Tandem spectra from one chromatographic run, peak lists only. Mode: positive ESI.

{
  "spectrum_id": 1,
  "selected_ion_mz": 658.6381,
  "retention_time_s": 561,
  "MZ": [360.3531,369.3551,640.6256,658.6425],
  "intensity": [16,6,100,53]
}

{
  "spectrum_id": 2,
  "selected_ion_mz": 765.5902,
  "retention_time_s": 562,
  "MZ": [59.0628,580.5466,624.4946,680.6169,683.6226,689.5936,703.5792,703.6080,765.5944],
  "intensity": [2,3,2,76,3,4,2,2,100]
}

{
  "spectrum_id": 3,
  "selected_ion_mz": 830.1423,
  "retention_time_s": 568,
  "MZ": [59.0628,184.0731,217.0155,442.0051,575.9601,616.0572,617.9963,635.9993,771.5253,812.0383,812.0699,812.6508,827.0126,830.1447],
  "intensity": [57,27,2,9,3,3,32,2,3,16,5,2,2,100]
}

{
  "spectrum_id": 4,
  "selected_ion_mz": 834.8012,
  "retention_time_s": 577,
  "MZ": [59.0629,184.0751,313.2706,519.4257,521.4539,523.4702,535.4473,547.4710,549.4861,561.4367,561.4586,575.5029,577.5176,589.4872,603.5302,651.5333,758.7153,775.5103,775.5717,817.6606,817.6899,832.0300,834.7932],
  "intensity": [7,9,2,3,13,4,2,24,56,2,5,100,19,2,49,6,2,3,2,3,9,4,76]
}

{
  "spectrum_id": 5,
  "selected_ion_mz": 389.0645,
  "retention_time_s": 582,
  "MZ": [116.9681,134.9792,152.9892,195.0359,371.0523,389.0631],
  "intensity": [28,5,2,100,19,7]
}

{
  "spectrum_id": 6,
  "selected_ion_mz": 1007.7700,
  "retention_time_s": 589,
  "MZ": [59.0633,184.0686,195.0334,259.0593,429.3679,429.3847,430.3728,683.4234,771.6503,813.6158,813.6896,821.6475,837.6948,843.5729,847.6800,849.6843,873.7066,903.6479,922.6347,922.6995,922.7366,925.6959,925.7153,927.5884,927.6446,947.5404,947.6469,947.7104,948.6740,949.6790,949.7108,954.6110,963.6570,963.7507,1007.7805],
  "intensity": [4,2,5,1,3,2,7,1,10,10,5,2,1,1,5,4,1,2,1,10,2,1,1,2,9,1,1,9,1,1,4,1,3,1,100]
}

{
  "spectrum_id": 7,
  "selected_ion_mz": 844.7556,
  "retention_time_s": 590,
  "MZ": [261.2209,262.2234,263.2346,544.4445,545.4492,546.4567,547.4638,548.4725,549.4766,550.4868,570.4585,571.4671,572.4704,573.4764,574.4930,575.4896,576.4999,577.5038,597.4829,598.4876,599.4910,600.5052,601.5059,603.5245,786.5997,809.6890,826.6942,827.7003,842.0112],
  "intensity": [5,5,4,9,33,52,82,73,75,4,5,13,36,43,11,14,3,4,11,37,68,11,19,3,10,14,3,100,5]
}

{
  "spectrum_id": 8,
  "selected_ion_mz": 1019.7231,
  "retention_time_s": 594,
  "MZ": [116.9689,195.0353,674.5178,698.5179,823.6943,825.6808,825.7094,873.6976,899.6930,901.7264,934.6622,959.6237,1002.6662,1019.7322],
  "intensity": [5,84,2,3,3,6,2,5,3,2,2,5,2,100]
}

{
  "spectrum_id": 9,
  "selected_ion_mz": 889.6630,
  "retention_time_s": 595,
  "MZ": [88.0756,547.4857,551.4982,573.4976,574.4894,575.4982,576.5013,577.5089,578.4993,578.5229,579.5297,580.5345,590.4910,601.5172,602.5197,603.5325,604.5417,616.5051,848.6721,872.7294,872.7856,889.6648],
  "intensity": [1,1,1,1,2,1,5,2,1,1,1,1,1,6,11,1,2,1,1,2,1,100]
}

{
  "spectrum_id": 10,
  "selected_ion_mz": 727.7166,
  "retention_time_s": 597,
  "MZ": [341.3053,342.3097,425.3991,426.4032,692.6607,710.6727],
  "intensity": [12,9,10,15,100,3]
}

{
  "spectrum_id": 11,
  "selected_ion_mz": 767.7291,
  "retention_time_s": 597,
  "MZ": [59.0624,239.2376,313.2787,314.2712,465.3924,466.3910,467.4096,468.4122,493.4257,494.4270,495.4410,496.4438,521.4562,522.4590,523.4733,524.4741,549.4885,550.4903,551.5026,552.5032,577.5162,578.5224,580.5396,750.6755],
  "intensity": [2,2,3,2,3,2,14,27,58,100,20,36,25,50,16,35,10,34,17,54,5,24,5,2]
}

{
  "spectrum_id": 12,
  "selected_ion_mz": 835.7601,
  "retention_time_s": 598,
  "MZ": [59.0631,60.0648,184.0758,185.0773,533.4453,562.4509,563.4966,573.4855,575.4536,578.5148,585.4879,630.5684,652.5825,715.4596,776.5898,818.6843,818.7776,830.4568],
  "intensity": [100,18,19,7,8,8,11,14,13,11,7,6,30,13,39,32,20,7]
}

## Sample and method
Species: Homo sapiens
Clinical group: bipolar disorder (type I)
Method: positive mode QTOF
Material: fasted plasma
Project: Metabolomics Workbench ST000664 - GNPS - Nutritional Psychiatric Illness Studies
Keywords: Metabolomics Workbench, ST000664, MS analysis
